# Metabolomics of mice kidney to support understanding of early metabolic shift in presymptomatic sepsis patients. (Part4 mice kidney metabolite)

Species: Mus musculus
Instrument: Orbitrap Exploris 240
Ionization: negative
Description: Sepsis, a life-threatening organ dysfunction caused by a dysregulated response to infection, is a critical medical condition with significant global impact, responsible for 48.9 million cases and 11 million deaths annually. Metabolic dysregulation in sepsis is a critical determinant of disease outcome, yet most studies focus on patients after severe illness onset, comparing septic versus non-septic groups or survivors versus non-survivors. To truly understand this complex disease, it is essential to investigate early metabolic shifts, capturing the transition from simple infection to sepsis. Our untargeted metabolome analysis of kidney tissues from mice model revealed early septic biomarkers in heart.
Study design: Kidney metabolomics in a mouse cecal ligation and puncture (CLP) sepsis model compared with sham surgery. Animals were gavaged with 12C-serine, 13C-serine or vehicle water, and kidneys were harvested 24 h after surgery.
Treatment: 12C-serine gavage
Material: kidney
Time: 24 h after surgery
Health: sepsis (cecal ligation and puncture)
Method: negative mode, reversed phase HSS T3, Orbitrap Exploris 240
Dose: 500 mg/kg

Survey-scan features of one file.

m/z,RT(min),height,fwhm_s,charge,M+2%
451.214,6.60,1.2e5,3,-,-
370.033,6.60,1.0e5,3,-,-
369.044,6.60,1.0e5,4,-,-
336.170,6.60,1.0e5,3,-,-
395.188,6.60,8.3e4,5,-,-
359.140,6.60,7.9e4,3,-,-
344.219,6.61,5.9e5,3,1,-
444.226,6.61,5.0e5,3,-,-
713.422,6.61,3.9e5,3,1,-
534.294,6.61,3.8e5,3,-,-
334.177,6.61,2.9e5,5,1,-
631.404,6.61,2.9e5,4,1,-
645.420,6.61,2.7e5,4,1,-
407.215,6.61,2.6e5,3,-,-
445.230,6.61,2.6e5,3,-,-
414.186,6.61,2.5e5,3,-,-
548.146,6.61,2.2e5,3,-,-
380.183,6.61,2.2e5,3,-,-
366.146,6.61,1.9e5,3,-,-
368.036,6.61,1.7e5,3,-,-
370.154,6.61,1.5e5,5,-,-
668.399,6.61,1.4e5,3,-,-
400.170,6.61,1.3e5,3,-,-
576.344,6.61,1.2e5,5,-,-
456.295,6.61,1.1e5,3,-,-
647.381,6.62,5.9e5,3,-,-
439.179,6.62,4.7e5,4,-,-
615.409,6.62,3.4e5,3,1,-
558.388,6.62,3.2e5,3,-,-
714.880,6.62,3.0e5,3,2,-
403.202,6.62,2.7e5,3,1,-
449.207,6.62,2.1e5,3,-,-
423.202,6.62,2.0e5,3,-,-
441.175,6.62,1.6e5,3,-,-
401.204,6.62,1.6e5,3,-,-
378.203,6.62,1.5e5,3,-,-
272.162,6.62,1.1e5,3,-,-
448.170,6.62,1.1e5,11,-,-
485.257,6.62,8.7e4,3,-,-
580.184,6.62,8.0e4,3,-,-
517.195,6.63,5.3e5,3,-,-
189.113,6.63,3.3e5,3,-,-
501.218,6.63,2.8e5,3,-,-
387.225,6.63,2.8e5,4,-,-
417.235,6.63,2.3e5,4,-,-
380.230,6.63,2.3e5,6,1,-
466.198,6.63,2.2e5,3,-,-
437.217,6.63,2.1e5,3,-,-
436.246,6.63,1.9e5,2,-,-
555.315,6.63,1.9e5,3,1,-
501.283,6.63,1.8e5,3,-,-
350.172,6.63,1.4e5,3,-,-
330.168,6.63,1.0e5,4,-,-
804.880,6.63,1.0e5,3,2,-
929.422,6.63,9.6e4,3,-,-
464.234,6.63,8.8e4,6,-,-
601.321,6.63,8.3e4,3,-,-
485.223,6.64,5.2e5,4,1,-
669.431,6.64,4.1e5,3,1,-
783.424,6.64,4.0e5,3,-,-
732.426,6.64,4.0e5,3,1,-
715.436,6.64,3.8e5,3,1,-
373.123,6.64,3.8e5,3,-,-
375.131,6.64,3.0e5,3,-,-
515.234,6.64,2.7e5,3,1,-
429.236,6.64,2.7e5,6,1,-
274.130,6.64,2.6e5,3,-,-
728.348,6.64,2.0e5,3,-,-
74.025,6.64,1.9e5,3,-,-
229.119,6.64,1.9e5,3,-,-
564.304,6.64,1.8e5,2,-,-
434.226,6.64,1.7e5,4,-,-
728.414,6.64,1.7e5,3,1,-
421.209,6.64,1.6e5,3,-,-
949.397,6.64,1.6e5,3,2,-
526.211,6.64,1.5e5,3,-,-
604.227,6.64,1.4e5,3,-,-
512.229,6.64,1.4e5,3,-,-
409.204,6.64,1.2e5,3,-,-
827.895,6.64,1.2e5,3,-,-
916.452,6.64,1.1e5,3,2,-
502.288,6.64,1.1e5,3,-,-
459.246,6.64,1.0e5,3,-,-
713.393,6.64,9.2e4,3,-,-
396.154,6.65,4.7e5,3,-,-
360.178,6.65,4.4e5,3,-,-
421.137,6.65,3.0e5,3,-,-
371.230,6.65,3.0e5,5,1,-
357.214,6.65,2.8e5,6,-,-
411.108,6.65,2.5e5,3,-,-
489.124,6.65,2.4e5,3,-,-
423.174,6.65,2.1e5,3,-,-
406.183,6.65,1.9e5,3,-,-
438.127,6.65,1.5e5,3,-,-
344.165,6.65,1.3e5,3,-,-
255.089,6.65,1.0e5,3,-,-
378.169,6.65,9.4e4,7,-,-
368.142,6.65,8.5e4,3,-,-
514.325,6.66,5.6e5,3,-,-
314.209,6.66,5.3e5,5,1,-
360.214,6.66,4.9e5,5,1,-
279.084,6.66,3.9e5,3,-,-
326.209,6.66,3.9e5,3,-,-
404.192,6.66,3.4e5,3,-,-
598.271,6.66,2.9e5,3,-,-
350.185,6.66,2.8e5,3,1,29
241.119,6.66,2.7e5,3,-,-
357.178,6.66,2.7e5,3,-,-
442.217,6.66,2.5e5,2,-,-
428.202,6.66,2.4e5,3,-,-
905.881,6.66,2.3e5,3,2,-
494.223,6.66,2.1e5,2,-,-
435.226,6.66,1.9e5,3,-,-
484.278,6.66,1.8e5,3,-,-
904.959,6.66,1.7e5,3,2,-
159.066,6.66,1.4e5,4,-,-
442.267,6.66,1.4e5,5,-,-
453.194,6.66,1.4e5,2,-,-
522.255,6.66,1.2e5,4,-,-
716.287,6.66,1.1e5,3,-,-
521.257,6.66,9.3e4,4,-,-
488.273,6.66,8.0e4,3,-,-
572.403,6.68,5.6e5,2,-,-
344.183,6.68,5.2e5,3,1,-
617.367,6.68,3.0e5,3,-,-
456.283,6.68,2.5e5,3,-,-
604.356,6.68,1.8e5,4,-,-
523.263,6.68,1.6e5,3,-,-
443.252,6.68,1.6e5,3,-,-
560.367,6.68,1.5e5,3,-,-
320.162,6.68,1.3e5,3,-,-
260.150,6.68,1.2e5,3,-,-
449.240,6.68,9.0e4,3,-,-
391.199,6.68,8.7e4,5,-,-
484.243,6.68,8.4e4,4,-,-
588.398,6.69,6.1e5,3,-,-
343.096,6.69,5.9e5,3,-,-
558.388,6.69,5.8e5,4,1,-
311.159,6.69,5.2e5,3,-,-
170.082,6.69,3.6e5,3,-,-
615.409,6.69,2.9e5,3,-,-
384.099,6.69,2.9e5,3,-,-
372.100,6.69,2.4e5,3,-,-
883.935,6.69,2.3e5,3,2,-
638.280,6.69,2.3e5,3,2,-
368.036,6.69,2.2e5,3,-,-
279.148,6.69,2.1e5,3,-,-
199.181,6.69,1.7e5,3,-,-
571.309,6.69,1.6e5,3,1,-
540.262,6.69,1.6e5,3,-,-
379.147,6.69,1.6e5,3,-,-
370.033,6.69,1.5e5,3,-,-
326.094,6.69,1.5e5,2,-,-
503.309,6.69,1.3e5,6,-,-
443.214,6.69,1.3e5,3,-,-
414.167,6.69,1.2e5,3,-,-
293.114,6.69,1.2e5,3,-,-
369.044,6.69,1.1e5,3,-,-
529.299,6.69,9.1e4,4,-,-
754.375,6.69,9.0e4,3,1,-
732.917,6.69,8.4e4,3,-,-
358.198,6.70,3.3e5,3,-,-
633.365,6.70,3.2e5,2,-,-
709.911,6.70,2.5e5,3,2,-
345.096,6.70,1.9e5,3,-,-
570.221,6.70,1.8e5,3,-,-
505.304,6.70,1.8e5,3,-,-
333.068,6.70,1.8e5,3,-,-
342.088,6.70,1.6e5,3,-,-
287.179,6.70,1.5e5,3,-,-
411.084,6.70,1.4e5,3,-,-
409.091,6.70,1.2e5,3,-,-
458.262,6.70,1.1e5,3,-,-
348.193,6.70,1.1e5,3,-,-
743.387,6.70,9.8e4,3,-,-
521.187,6.70,9.4e4,3,-,-
283.084,6.70,9.0e4,4,-,-
489.027,6.70,8.8e4,3,-,-
656.382,6.70,8.7e4,3,-,-
572.255,6.70,8.5e4,3,-,-
359.140,6.70,8.5e4,3,-,-
494.240,6.70,8.3e4,3,-,-
559.260,6.71,5.7e5,3,-,-
444.196,6.71,4.4e5,3,-,-
445.267,6.71,3.6e5,3,-,-
503.179,6.71,3.3e5,3,-,-
425.163,6.71,2.3e5,3,1,-
491.272,6.71,2.2e5,3,-,-
440.035,6.71,2.2e5,3,-,-
508.263,6.71,2.1e5,3,-,-
334.123,6.71,1.7e5,3,-,-
452.182,6.71,1.5e5,2,-,-
643.440,6.71,1.3e5,4,-,-
504.249,6.71,1.2e5,3,-,-
791.906,6.71,1.1e5,2,-,-
389.186,6.71,1.1e5,3,-,-
487.109,6.71,1.1e5,3,-,-
435.192,6.71,1.1e5,3,-,-
530.247,6.71,1.1e5,2,-,-
627.296,6.71,1.0e5,3,-,-
